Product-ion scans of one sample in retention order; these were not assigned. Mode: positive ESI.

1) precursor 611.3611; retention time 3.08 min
297.169, 2
337.107, 3
383.169, 2
437.246, 2
484.152, 2
608.337, 3
609.221, 4
609.327, 4
609.360, 3
611.361, 100

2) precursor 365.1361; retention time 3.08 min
99.030, 2
133.099, 2
137.140, 2
249.145, 2
285.068, 2
332.141, 2
347.177, 2
363.177, 5
363.211, 5
365.136, 100

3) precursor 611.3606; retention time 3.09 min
181.049, 10
209.209, 9
305.179, 5
339.158, 4
437.693, 5
441.154, 4
472.255, 5
608.408, 5
609.312, 14
611.360, 100

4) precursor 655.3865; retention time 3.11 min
125.057, 4
181.046, 13
321.153, 4
337.105, 52
338.109, 58
339.112, 5
343.109, 4
653.318, 5
653.369, 5
655.388, 100

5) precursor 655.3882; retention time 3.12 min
219.024, 6
337.106, 100
337.166, 6
338.110, 87
339.112, 11
652.306, 8
652.360, 8
653.286, 9
653.395, 6
655.380, 78

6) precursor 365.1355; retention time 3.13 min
123.078, 2
169.085, 2
249.112, 10
276.935, 2
293.146, 3
307.148, 4
318.170, 2
363.178, 12
363.267, 3
365.137, 100

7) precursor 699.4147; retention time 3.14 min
181.047, 5
314.203, 6
329.176, 6
381.064, 5
403.125, 6
423.194, 6
432.107, 7
533.273, 5
697.355, 8
699.411, 100

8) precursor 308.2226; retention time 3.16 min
123.043, 19
123.080, 11
211.129, 11
225.093, 13
238.966, 11
255.065, 11
285.053, 14
290.226, 18
291.165, 17
308.225, 100

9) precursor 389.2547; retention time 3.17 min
99.040, 5
131.032, 5
184.126, 5
187.145, 5
207.065, 5
245.119, 5
331.227, 5
337.116, 5
360.120, 7
389.252, 100

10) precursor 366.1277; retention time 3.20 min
159.112, 50
169.045, 44
243.103, 85
249.146, 100
273.079, 42
312.221, 42
343.692, 55
356.180, 44
364.250, 82
364.274, 53

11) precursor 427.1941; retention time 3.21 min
133.092, 6
181.125, 6
227.129, 11
229.036, 6
237.134, 6
309.830, 7
319.138, 6
383.107, 6
425.215, 26
427.192, 100

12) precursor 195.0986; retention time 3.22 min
125.130, 7
151.975, 7
152.926, 9
155.996, 6
168.015, 8
172.049, 12
176.108, 10
195.097, 100

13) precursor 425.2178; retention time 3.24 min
212.098, 6
285.021, 4
291.105, 5
305.161, 5
386.251, 5
395.127, 6
405.281, 6
423.193, 11
423.242, 15
425.215, 100

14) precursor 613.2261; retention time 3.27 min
299.110, 100
300.114, 10
335.184, 17
337.104, 27
338.107, 8
611.329, 4

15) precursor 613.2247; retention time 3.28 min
299.110, 100
300.115, 18
335.185, 18
337.106, 34
338.107, 6
611.296, 7
611.342, 5

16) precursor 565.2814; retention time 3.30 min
180.991, 6
265.191, 8
337.104, 100
338.110, 19
339.122, 11
533.309, 6
563.238, 8
563.286, 8
563.317, 12
563.351, 17

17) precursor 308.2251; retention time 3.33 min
152.038, 7
168.068, 7
213.051, 7
227.065, 6
273.185, 9
278.991, 6
289.143, 16
291.191, 10
303.124, 6
308.223, 100

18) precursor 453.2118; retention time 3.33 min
183.099, 7
211.092, 7
335.182, 24
393.224, 15
416.160, 6
433.259, 8
450.171, 6
450.299, 6
451.267, 76
453.209, 100

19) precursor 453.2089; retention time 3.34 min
225.107, 9
225.127, 12
278.140, 9
335.181, 35
349.198, 9
372.013, 7
393.218, 9
450.264, 9
451.266, 99
453.209, 100

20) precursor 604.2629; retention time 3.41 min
261.108, 36
262.114, 5
365.135, 100
366.139, 27
369.195, 6
602.333, 4

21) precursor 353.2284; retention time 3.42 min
183.066, 13
190.080, 10
223.132, 9
225.114, 8
293.113, 9
295.188, 8
306.205, 8
335.172, 10
351.211, 61
353.230, 100

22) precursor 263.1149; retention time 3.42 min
261.109, 100
263.115, 24

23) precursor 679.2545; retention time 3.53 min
262.109, 8
303.131, 9
337.106, 70
338.111, 16
351.216, 31
365.139, 100
366.139, 31
367.208, 10
368.215, 8
677.349, 8

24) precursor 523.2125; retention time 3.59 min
367.185, 12
423.197, 13
451.293, 11
464.193, 14
503.281, 14
520.279, 16
520.341, 23
521.302, 49
521.349, 39
523.220, 100

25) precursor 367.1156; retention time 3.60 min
243.092, 5
243.113, 4
306.153, 5
365.137, 100
365.194, 15
365.232, 7
367.113, 20

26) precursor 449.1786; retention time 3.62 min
133.062, 7
240.233, 16
241.140, 22
259.150, 13
411.234, 7
429.250, 12
446.281, 7
447.237, 10
447.265, 12
449.178, 100

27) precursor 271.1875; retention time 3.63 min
195.138, 5
201.138, 3
235.085, 4
240.130, 7
240.233, 9
242.101, 4
249.133, 14
249.819, 3
255.164, 3
271.189, 100

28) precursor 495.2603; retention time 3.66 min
207.080, 16
249.108, 26
287.133, 14
291.127, 17
305.136, 29
323.151, 100
324.154, 28
337.107, 15
493.243, 87
495.255, 17

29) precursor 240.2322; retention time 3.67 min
75.039, 10
97.065, 7
105.027, 9
125.089, 8
163.072, 27
181.155, 17
209.105, 8
225.088, 8
226.049, 11
240.231, 100

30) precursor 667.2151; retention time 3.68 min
323.147, 5
335.223, 4
337.104, 71
338.106, 19
353.099, 100
354.101, 20
355.127, 4
665.352, 7

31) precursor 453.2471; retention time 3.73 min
179.104, 4
207.136, 6
227.126, 9
277.147, 4
320.145, 4
410.190, 5
436.334, 4
451.240, 8
451.272, 21
453.247, 100

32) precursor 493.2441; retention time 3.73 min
89.055, 8
143.105, 7
227.134, 7
318.168, 7
357.122, 7
360.858, 7
491.185, 7
491.300, 23
491.378, 6
493.241, 100

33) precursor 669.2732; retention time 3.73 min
337.105, 88
338.104, 11
353.101, 100
354.104, 22
489.190, 5
549.237, 6
669.269, 30

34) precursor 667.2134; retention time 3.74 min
337.104, 100
338.109, 33
350.206, 8
351.221, 15
353.100, 83
354.105, 11
505.175, 9
609.247, 23
665.354, 10
665.433, 19

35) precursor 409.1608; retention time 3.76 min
83.080, 4
85.060, 4
236.961, 4
279.124, 4
315.158, 6
323.136, 6
355.077, 4
407.205, 12
407.246, 11
409.160, 100

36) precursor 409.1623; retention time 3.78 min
149.055, 12
177.117, 11
245.158, 9
246.103, 10
333.171, 10
336.083, 11
373.205, 10
407.199, 16
407.253, 16
409.163, 100

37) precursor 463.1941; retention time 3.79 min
205.126, 7
215.028, 8
217.157, 10
280.260, 12
389.209, 8
405.193, 8
460.334, 14
461.239, 13
461.279, 9
463.197, 100

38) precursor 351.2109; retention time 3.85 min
115.030, 20
117.061, 26
249.101, 21
255.063, 27
255.104, 25
258.041, 26
275.107, 21
327.159, 25
332.188, 29
349.196, 100

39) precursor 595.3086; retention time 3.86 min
163.109, 12
279.230, 12
282.087, 8
307.150, 8
315.080, 8
380.209, 10
409.218, 13
592.401, 17
593.330, 37
595.310, 100

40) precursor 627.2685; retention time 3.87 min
213.044, 13
337.103, 18
367.175, 12
439.166, 22
457.147, 12
624.037, 62
625.030, 27
625.306, 16
625.354, 22
627.265, 100

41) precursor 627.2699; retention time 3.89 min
149.056, 9
415.253, 11
609.335, 8
624.035, 100
624.301, 27
625.039, 16
625.253, 9
625.314, 9
625.382, 10
627.267, 41

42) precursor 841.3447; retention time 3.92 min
131.003, 11
211.142, 11
374.707, 13
437.346, 11
599.957, 11
657.554, 11
714.966, 12
781.328, 20
839.369, 13
841.351, 100

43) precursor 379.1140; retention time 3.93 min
155.085, 5
189.107, 5
218.104, 6
287.985, 5
311.087, 5
351.963, 5
355.946, 5
377.194, 10
377.235, 6
379.115, 100

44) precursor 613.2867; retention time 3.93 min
133.080, 12
165.098, 10
227.126, 18
301.102, 12
337.102, 13
415.244, 12
425.194, 17
610.362, 11
611.332, 17
613.292, 100

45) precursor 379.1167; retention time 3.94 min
153.053, 6
181.100, 5
193.138, 5
247.055, 5
303.141, 4
343.205, 6
359.264, 4
361.188, 4
362.231, 5
379.116, 100

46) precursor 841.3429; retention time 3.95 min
125.102, 8
476.223, 6
523.298, 8
662.270, 6
682.971, 7
704.165, 8
721.304, 7
781.329, 14
831.076, 7
841.347, 100

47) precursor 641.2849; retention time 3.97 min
227.130, 27
337.105, 8
415.161, 9
435.240, 7
453.182, 37
471.190, 20
637.895, 8
638.392, 9
639.313, 8
641.286, 100

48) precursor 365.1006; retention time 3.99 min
163.109, 5
180.985, 5
211.090, 6
241.147, 6
243.096, 5
300.154, 5
333.173, 6
363.172, 5
363.215, 11
365.100, 100

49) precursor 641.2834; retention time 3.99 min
89.054, 10
189.113, 13
228.141, 14
297.243, 15
337.104, 14
415.246, 10
613.817, 10
639.305, 27
639.350, 24
641.283, 100

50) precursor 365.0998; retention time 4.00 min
167.141, 6
180.989, 9
193.084, 6
233.075, 6
243.098, 11
345.246, 8
349.190, 7
363.082, 6
363.182, 11
365.104, 100

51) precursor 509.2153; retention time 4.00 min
133.086, 11
191.122, 11
199.062, 10
245.225, 10
257.154, 9
378.130, 10
494.304, 14
506.339, 13
507.300, 21
509.216, 100

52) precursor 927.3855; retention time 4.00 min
412.059, 5
509.207, 10
510.223, 8
585.269, 6
687.288, 6
744.395, 5
867.366, 10
868.371, 7
870.394, 8
927.384, 100

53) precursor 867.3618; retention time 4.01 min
163.071, 10
277.175, 11
437.187, 16
452.230, 12
453.160, 19
453.189, 12
454.166, 11
703.169, 11
808.343, 11
867.359, 100

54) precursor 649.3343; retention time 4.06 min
335.218, 35
336.226, 6
337.104, 100
337.237, 9
338.108, 15
338.237, 4
649.332, 8

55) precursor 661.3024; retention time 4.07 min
275.151, 5
351.186, 6
353.138, 100
353.214, 5
354.144, 17
355.137, 11
365.132, 15
366.134, 5
520.236, 5
659.353, 19

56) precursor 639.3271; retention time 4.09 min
148.986, 53
331.156, 100
332.158, 29
333.195, 20
335.220, 81
337.104, 17
439.220, 17
636.434, 27
637.315, 25
637.407, 19

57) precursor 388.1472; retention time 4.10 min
127.109, 19
257.140, 24
275.164, 26
293.162, 34
302.111, 16
347.112, 17
365.132, 100
383.134, 44
384.144, 16
386.203, 18

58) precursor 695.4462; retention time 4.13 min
133.082, 15
337.110, 39
338.108, 18
379.111, 49
380.123, 17
381.132, 60
382.139, 31
383.232, 19
693.432, 18
695.437, 100

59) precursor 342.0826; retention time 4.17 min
105.029, 84
149.057, 100
150.060, 8
163.073, 14
239.000, 20
265.017, 15
283.025, 81
284.031, 12
285.028, 7
342.084, 25

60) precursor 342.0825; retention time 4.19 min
105.028, 91
149.057, 99
163.075, 21
238.998, 27
265.017, 29
283.026, 100
284.029, 11
340.108, 15
340.259, 15
342.085, 21

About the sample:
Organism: Homo sapiens
MS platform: maXis
Sample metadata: clinical group: healthy; material: skin
Data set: DrugMetabolism
